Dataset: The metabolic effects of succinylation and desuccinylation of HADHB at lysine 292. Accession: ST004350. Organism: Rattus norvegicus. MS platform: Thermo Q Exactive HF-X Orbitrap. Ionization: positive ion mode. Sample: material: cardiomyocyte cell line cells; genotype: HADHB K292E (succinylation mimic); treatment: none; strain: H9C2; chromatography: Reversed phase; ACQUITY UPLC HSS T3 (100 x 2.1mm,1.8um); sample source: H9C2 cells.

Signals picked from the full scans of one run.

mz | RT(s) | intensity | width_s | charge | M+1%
377.0052 | 56 | 2.1e6 | 4 | - | -
185.9900 | 56 | 2.0e6 | 16 | - | -
518.9453 | 56 | 2.0e6 | 5 | - | -
127.1233 | 56 | 2.0e6 | 5 | - | -
189.1348 | 56 | 1.9e6 | 6 | - | -
165.1311 | 56 | 1.9e6 | 4 | - | -
167.0485 | 56 | 1.7e6 | 5 | - | -
266.0110 | 56 | 1.6e6 | 3 | - | -
302.1148 | 56 | 1.6e6 | 3 | - | -
222.0288 | 56 | 1.3e6 | 5 | - | -
176.1028 | 57 | 7.4e6 | 3 | - | -
133.0741 | 57 | 5.4e6 | 5 | - | -
110.0272 | 57 | 4.2e6 | 4 | - | -
277.0625 | 57 | 3.7e6 | 5 | - | -
460.9873 | 57 | 3.7e6 | 4 | - | -
159.0768 | 57 | 3.5e6 | 3 | - | -
134.0270 | 57 | 2.6e6 | 4 | - | -
131.0534 | 57 | 1.8e6 | 5 | - | -
407.1353 | 57 | 1.8e6 | 5 | - | -
185.9601 | 57 | 1.8e6 | 4 | - | -
283.9875 | 57 | 1.8e6 | 3 | - | -
144.0481 | 57 | 1.7e6 | 3 | - | -
204.0562 | 57 | 1.6e6 | 4 | - | -
347.9955 | 57 | 1.4e6 | 5 | - | -
109.0228 | 57 | 1.4e6 | 3 | - | -
289.9442 | 57 | 4.4e6 | 5 | - | -
522.9851 | 57 | 3.9e6 | 3 | - | -
203.2232 | 57 | 3.4e6 | 3 | - | -
258.1107 | 57 | 2.6e6 | 5 | - | -
323.0112 | 57 | 2.6e6 | 5 | - | -
326.0141 | 57 | 2.5e6 | 5 | - | -
137.0639 | 57 | 2.1e6 | 4 | - | -
381.0468 | 57 | 2.0e6 | 4 | - | -
453.9237 | 57 | 1.7e6 | 2 | - | -
115.0868 | 57 | 1.1e6 | 10 | - | -
170.0422 | 58 | 6.4e6 | 5 | - | -
311.9838 | 58 | 3.5e6 | 4 | - | -
404.8479 | 58 | 3.3e6 | 13 | - | -
370.1745 | 58 | 2.8e6 | 3 | - | -
290.0011 | 58 | 2.5e6 | 4 | - | -
501.0042 | 58 | 2.5e6 | 3 | - | -
409.9589 | 58 | 2.1e6 | 3 | - | -
420.8219 | 58 | 7.4e5 | 10 | - | -
75.0640 | 59 | 7.0e6 | 5 | - | -
502.8260 | 59 | 5.8e6 | 6 | - | -
278.8814 | 59 | 5.1e6 | 11 | - | -
360.8836 | 59 | 4.7e6 | 10 | - | -
100.9888 | 59 | 3.6e6 | 10 | - | -
622.7823 | 59 | 3.3e6 | 5 | - | -
600.7991 | 59 | 3.0e6 | 5 | - | -
122.0968 | 59 | 2.3e6 | 15 | - | -
249.1557 | 59 | 2.3e6 | 3 | - | -
384.1508 | 59 | 1.5e6 | 6 | - | -
742.7388 | 59 | 1.4e6 | 5 | - | -
244.8963 | 59 | 1.4e6 | 10 | - | -
256.8994 | 59 | 1.1e6 | 10 | - | -
226.0971 | 59 | 9.6e5 | 10 | - | -
113.0712 | 59 | 8.6e5 | 7 | - | -
391.2842 | 59 | 6.0e5 | 9 | - | -
358.8205 | 59 | 5.8e5 | 6 | - | -
116.9950 | 60 | 3.7e6 | 11 | - | -
338.9025 | 60 | 3.3e6 | 10 | - | -
398.8383 | 60 | 3.2e6 | 7 | - | -
480.8438 | 60 | 3.1e6 | 5 | - | -
113.0003 | 60 | 2.5e6 | 9 | - | -
436.8786 | 60 | 1.2e6 | 6 | - | -
616.7765 | 60 | 8.1e5 | 5 | - | -
376.8571 | 60 | 7.8e5 | 7 | - | -
313.8888 | 60 | 5.9e5 | 5 | - | -
330.0088 | 60 | 5.8e5 | 7 | - | -
124.0590 | 60 | 5.7e5 | 7 | - | -
211.1696 | 60 | 5.4e5 | 8 | - | -
143.0814 | 60 | 5.0e5 | 9 | - | -
233.1172 | 60 | 1.0e6 | 10 | - | -
524.8069 | 60 | 1.0e6 | 5 | - | -
113.1075 | 60 | 7.5e5 | 7 | - | -
130.1593 | 60 | 7.5e5 | 10 | - | -
207.1743 | 60 | 6.4e5 | 10 | - | -
667.1741 | 60 | 6.3e5 | 7 | - | -
328.0112 | 60 | 6.1e5 | 8 | - | -
98.7284 | 60 | 5.5e5 | 3 | - | -
213.1479 | 60 | 4.8e5 | 7 | - | -
163.0305 | 60 | 4.3e5 | 5 | - | -
136.0219 | 61 | 6.7e6 | 214 | 1 | 8
181.0492 | 61 | 2.0e6 | 12 | - | -
114.0554 | 61 | 1.8e6 | 13 | - | -
204.0866 | 61 | 1.0e6 | 10 | - | -
256.2639 | 61 | 8.2e5 | 10 | - | -
720.7594 | 61 | 7.1e5 | 4 | - | -
99.2420 | 61 | 5.6e5 | 4 | - | -
143.0337 | 62 | 1.5e6 | 12 | - | -
520.1403 | 62 | 1.3e6 | 10 | - | -
187.0647 | 62 | 1.0e6 | 9 | - | -
198.0975 | 62 | 1.0e6 | 9 | - | -
181.1223 | 62 | 9.1e5 | 9 | - | -
100.0397 | 62 | 8.7e5 | 10 | - | -
109.0764 | 62 | 8.3e5 | 9 | - | -
95.0690 | 62 | 8.1e5 | 10 | - | -
99.9887 | 62 | 7.1e5 | 9 | - | -
112.0759 | 62 | 6.3e5 | 9 | - | -
199.1328 | 62 | 4.8e5 | 7 | - | -
235.1697 | 63 | 1.8e6 | 11 | - | -
146.0812 | 63 | 1.7e6 | 12 | - | -
217.1801 | 63 | 1.1e6 | 10 | - | -
122.0602 | 63 | 1.1e6 | 10 | - | -
98.0607 | 63 | 9.9e5 | 10 | - | -
611.1829 | 63 | 7.0e5 | 9 | - | -
133.0649 | 63 | 6.7e5 | 7 | - | -
227.2006 | 63 | 5.8e5 | 7 | - | -
144.0807 | 63 | 5.3e5 | 10 | - | -
209.1533 | 63 | 5.1e5 | 7 | - | -
156.0653 | 63 | 5.0e5 | 6 | - | -
158.0965 | 63 | 4.6e5 | 6 | - | -
111.0555 | 63 | 4.5e5 | 6 | - | -
149.0304 | 63 | 4.3e5 | 6 | - | -
129.1026 | 63 | 2.1e6 | 13 | - | -
108.0449 | 63 | 1.4e6 | 10 | - | -
161.0960 | 63 | 1.1e6 | 9 | - | -
105.0703 | 63 | 9.5e5 | 10 | - | -
95.0608 | 63 | 7.6e5 | 9 | - | -
335.2778 | 63 | 7.5e5 | 10 | - | -
595.1551 | 63 | 7.3e5 | 7 | - | -
192.1598 | 63 | 6.9e5 | 7 | - | -
167.0556 | 63 | 6.4e5 | 7 | - | -
194.1386 | 63 | 6.3e5 | 3 | - | -
196.0689 | 63 | 5.6e5 | 6 | - | -
447.3464 | 63 | 4.9e5 | 7 | - | -
223.1690 | 63 | 4.3e5 | 6 | - | -
204.1235 | 64 | 4.3e6 | 3 | - | -
199.1689 | 64 | 3.8e6 | 122 | - | -
143.1067 | 64 | 3.7e6 | 25 | - | -
519.1372 | 64 | 2.7e6 | 11 | - | -
446.1203 | 64 | 2.5e6 | 10 | - | -
164.1366 | 64 | 2.0e6 | 12 | - | -
291.2523 | 64 | 1.3e6 | 10 | - | -
105.0339 | 64 | 9.4e5 | 7 | - | -
83.0861 | 64 | 7.9e5 | 10 | - | -
116.1074 | 64 | 7.8e5 | 9 | - | -
241.2168 | 64 | 6.9e5 | 9 | - | -
149.0593 | 64 | 6.7e5 | 4 | - | -
223.0959 | 64 | 6.0e5 | 10 | - | -
251.8884 | 64 | 4.9e5 | 7 | - | -
130.0865 | 65 | 4.8e6 | 7 | - | -
113.0601 | 65 | 3.5e6 | 15 | - | -
151.1118 | 65 | 3.3e6 | 15 | - | -
184.0588 | 65 | 1.1e6 | 11 | - | -
536.1649 | 65 | 8.4e5 | 10 | - | -
133.1016 | 65 | 7.8e5 | 7 | - | -
255.2321 | 65 | 7.7e5 | 7 | - | -
167.0697 | 65 | 6.9e5 | 7 | - | -
131.0701 | 65 | 6.3e5 | 3 | - | -
484.9764 | 65 | 6.1e5 | 7 | - | -
141.0545 | 65 | 5.6e5 | 7 | - | -
161.0597 | 65 | 5.3e5 | 5 | - | -
225.0425 | 65 | 4.8e5 | 8 | - | -
85.0513 | 65 | 4.8e5 | 4 | - | -
139.0391 | 65 | 4.7e5 | 5 | - | -
145.0498 | 65 | 6.9e6 | 58 | - | -
101.0601 | 65 | 6.7e6 | 13 | - | -
195.0648 | 65 | 5.2e6 | 87 | - | -
445.1204 | 65 | 5.1e6 | 10 | - | -
224.1282 | 65 | 4.3e6 | 7 | 1 | 13
88.0400 | 65 | 3.6e6 | 121 | - | -
158.1538 | 65 | 3.5e6 | 11 | - | -
223.0640 | 65 | 3.4e6 | 11 | - | -
355.0704 | 65 | 2.8e6 | 12 | 1 | 26
155.1068 | 65 | 2.5e6 | 16 | - | -
197.0408 | 65 | 2.5e6 | 4 | - | -
217.0683 | 65 | 2.3e6 | 4 | - | -
128.0709 | 65 | 1.7e6 | 11 | - | -
447.1189 | 65 | 1.5e6 | 8 | - | -
111.0444 | 65 | 1.4e6 | 10 | - | -
317.0001 | 65 | 1.4e6 | 3 | - | -
299.0620 | 65 | 1.4e6 | 8 | - | -
113.0965 | 65 | 1.3e6 | 10 | - | -
139.0757 | 65 | 1.2e6 | 10 | - | -
143.0704 | 65 | 1.1e6 | 10 | - | -
222.1123 | 65 | 8.4e5 | 6 | - | -
149.1324 | 65 | 6.3e5 | 6 | - | -
252.9970 | 65 | 5.8e5 | 9 | - | -
251.0471 | 65 | 5.3e5 | 7 | - | -
331.2839 | 65 | 5.1e5 | 6 | - | -
373.0786 | 65 | 4.9e5 | 7 | - | -
87.0446 | 66 | 7.0e6 | 26 | - | -
115.0756 | 66 | 6.2e6 | 15 | - | -
153.1273 | 66 | 4.6e6 | 16 | - | -
97.0653 | 66 | 3.8e6 | 14 | - | -
99.0808 | 66 | 3.6e6 | 15 | - | -
129.0914 | 66 | 3.5e6 | 11 | - | -
99.0443 | 66 | 3.0e6 | 14 | - | -
79.0217 | 66 | 2.9e6 | 4 | - | -
127.1118 | 66 | 2.9e6 | 63 | - | -
371.1011 | 66 | 2.8e6 | 10 | - | -
85.0290 | 66 | 2.6e6 | 20 | - | -
369.3514 | 66 | 2.3e6 | 10 | - | -
164.0421 | 66 | 2.3e6 | 13 | - | -
115.0393 | 66 | 1.6e6 | 10 | - | -
135.0806 | 66 | 1.5e6 | 10 | - | -
83.0497 | 66 | 1.4e6 | 7 | - | -
135.0441 | 66 | 1.3e6 | 7 | - | -
